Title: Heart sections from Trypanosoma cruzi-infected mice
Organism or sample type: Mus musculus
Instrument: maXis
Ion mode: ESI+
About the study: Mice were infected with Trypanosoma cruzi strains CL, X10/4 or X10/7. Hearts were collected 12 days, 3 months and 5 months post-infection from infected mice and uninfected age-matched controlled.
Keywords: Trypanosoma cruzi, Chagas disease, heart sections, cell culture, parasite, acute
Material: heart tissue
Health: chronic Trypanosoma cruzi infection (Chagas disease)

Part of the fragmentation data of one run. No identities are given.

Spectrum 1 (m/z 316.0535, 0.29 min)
strong (>30%): 169.9860
medium (5-30%): 112.8953 125.0203 151.0473 163.0725 164.9295 184.0963 187.9524 189.0483 191.0414

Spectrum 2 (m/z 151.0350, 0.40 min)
strong (>30%): 86.9922 105.0022 123.0134
medium (5-30%): 82.0131 96.9884 100.0226 106.0026 118.0331 128.0198 146.0295

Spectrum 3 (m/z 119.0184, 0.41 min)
strong (>30%): 86.9927 105.0023
medium (5-30%): 76.9610 84.9587 92.0224 94.9724 96.9902 101.0051 114.9946

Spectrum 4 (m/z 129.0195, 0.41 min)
strong (>30%): 84.0437 86.9918 87.9949 105.0039 106.0017 118.0352 123.0133 124.0140
medium (5-30%): 82.0124 84.0810

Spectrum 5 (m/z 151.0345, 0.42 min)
strong (>30%): 86.9913 100.0254 105.0038 123.0131 128.0193 146.0291
medium (5-30%): 82.0120 106.0037 110.0349 118.0346

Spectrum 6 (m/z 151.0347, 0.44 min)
strong (>30%): 86.9905 100.0224 105.0025 123.0113
medium (5-30%): 110.0040 110.0296 118.0340 128.0186 132.9957 146.0299

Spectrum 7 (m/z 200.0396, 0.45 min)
strong (>30%): 86.9925 105.0042 121.0337 123.0114 131.0199 136.0650 149.0274 177.0217 190.9625
medium (5-30%): 103.0236

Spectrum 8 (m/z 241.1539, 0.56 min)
strong (>30%): 196.0997 241.1576
medium (5-30%): 84.0817 85.0370 98.0977 118.9221 120.9390 127.0848 184.0690 213.1609

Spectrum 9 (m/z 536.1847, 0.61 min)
strong (>30%): 136.0610 137.0463
medium (5-30%): 268.1028
weak (<5%): 85.0280 97.0280 110.0381 122.0701 269.1094 360.0474

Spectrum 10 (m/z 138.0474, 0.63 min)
strong (>30%): 110.0339 119.0345
medium (5-30%): 82.0371 94.0390 96.9567 120.0309 138.0478
weak (<5%): 77.0128 93.0573 105.0479

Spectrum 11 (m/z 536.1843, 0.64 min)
strong (>30%): 136.0609 137.0456
medium (5-30%): 268.1034
weak (<5%): 85.0303 138.0461 269.0883

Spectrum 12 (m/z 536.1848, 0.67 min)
strong (>30%): 136.0606 137.0448
medium (5-30%): 268.1047
weak (<5%): 75.0431 97.0270 138.0481

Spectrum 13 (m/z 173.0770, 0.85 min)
strong (>30%): 84.9598
medium (5-30%): 102.9691 108.9183 130.9468 133.0611 138.9877 145.0079 165.0381
weak (<5%): 120.9786

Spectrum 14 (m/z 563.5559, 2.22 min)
strong (>30%): 136.0612
medium (5-30%): 97.0286 130.0478 137.0661 268.8904 312.0475 314.0425 394.0006 428.0413 507.9976

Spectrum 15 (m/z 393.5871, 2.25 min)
strong (>30%): 136.0615
medium (5-30%): 98.9836 137.0647 148.0612 170.0702 172.0863 198.0657 216.0761 243.0892
weak (<5%): 348.0717

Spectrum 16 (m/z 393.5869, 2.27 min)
strong (>30%): 136.0608
medium (5-30%): 97.0280 98.9823 148.0617 172.0853 184.0799 197.0975 216.0736 243.0872 348.0701

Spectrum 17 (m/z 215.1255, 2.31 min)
strong (>30%): 215.1257
medium (5-30%): 77.0071 84.0808 95.0526 102.0433 107.0535 107.0878 109.1043 132.0834 191.0656

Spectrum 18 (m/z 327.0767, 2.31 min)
strong (>30%): 108.0687 134.0471 247.1194
medium (5-30%): 91.0512 133.0613 136.0846 175.0754 184.0872 255.0851 273.0965

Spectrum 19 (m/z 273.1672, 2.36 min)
strong (>30%): 273.1688
medium (5-30%): 81.0689 85.0269 91.0531 95.0485 95.0855 97.0636 106.0634 120.0793 123.0795

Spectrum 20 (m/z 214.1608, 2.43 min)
strong (>30%): 79.0210 79.0523 129.0462
medium (5-30%): 77.0038 95.0107 105.0704 120.0063 123.0843 141.0553 183.0886

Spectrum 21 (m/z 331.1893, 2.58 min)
strong (>30%): 79.0539 81.0684 91.0549 95.0847 97.0637 143.0858 153.0388 154.0233 203.1076 331.1930

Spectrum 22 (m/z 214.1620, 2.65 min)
strong (>30%): 79.0205
medium (5-30%): 75.0255 77.0429 81.0672 85.0449 93.0366 95.0140 117.0744 173.1352 191.1448

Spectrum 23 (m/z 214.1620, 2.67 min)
strong (>30%): 79.0201
medium (5-30%): 75.0243 80.0214 93.0361 95.0143 95.0843 97.0302 115.0577 117.0706 191.1466

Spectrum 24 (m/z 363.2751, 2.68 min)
strong (>30%): 171.0140
medium (5-30%): 75.0253 121.0130 137.0078 153.0032 155.0181 156.9941 172.0140 172.9925 189.0250

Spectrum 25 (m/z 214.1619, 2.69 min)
strong (>30%): 79.0200
medium (5-30%): 75.0252 77.0040 80.0210 93.0370 95.0159 107.0509 117.0714 155.1246 209.1538

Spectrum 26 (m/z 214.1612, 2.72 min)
strong (>30%): 79.0204
medium (5-30%): 75.0254 77.0060 77.0424 80.0196 93.0377 95.0142 97.0301 117.0732 191.1476

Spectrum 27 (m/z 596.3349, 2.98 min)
strong (>30%): 86.0958 124.9993 184.0728
medium (5-30%): 98.9834 185.0762 596.3365
weak (<5%): 87.0990 104.1065 126.0017 143.0098

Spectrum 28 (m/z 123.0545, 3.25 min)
strong (>30%): 80.0488 96.0442 123.0560
medium (5-30%): 78.0324 106.0271

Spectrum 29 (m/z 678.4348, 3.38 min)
strong (>30%): 184.0734
medium (5-30%): 86.0962 124.9995 185.0763
weak (<5%): 81.0701 98.9842 104.1076 186.0783 676.4192 678.4344

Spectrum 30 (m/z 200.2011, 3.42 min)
strong (>30%): 200.2023
medium (5-30%): 81.0640 83.0849 84.0835 97.1020 153.9523 159.9389
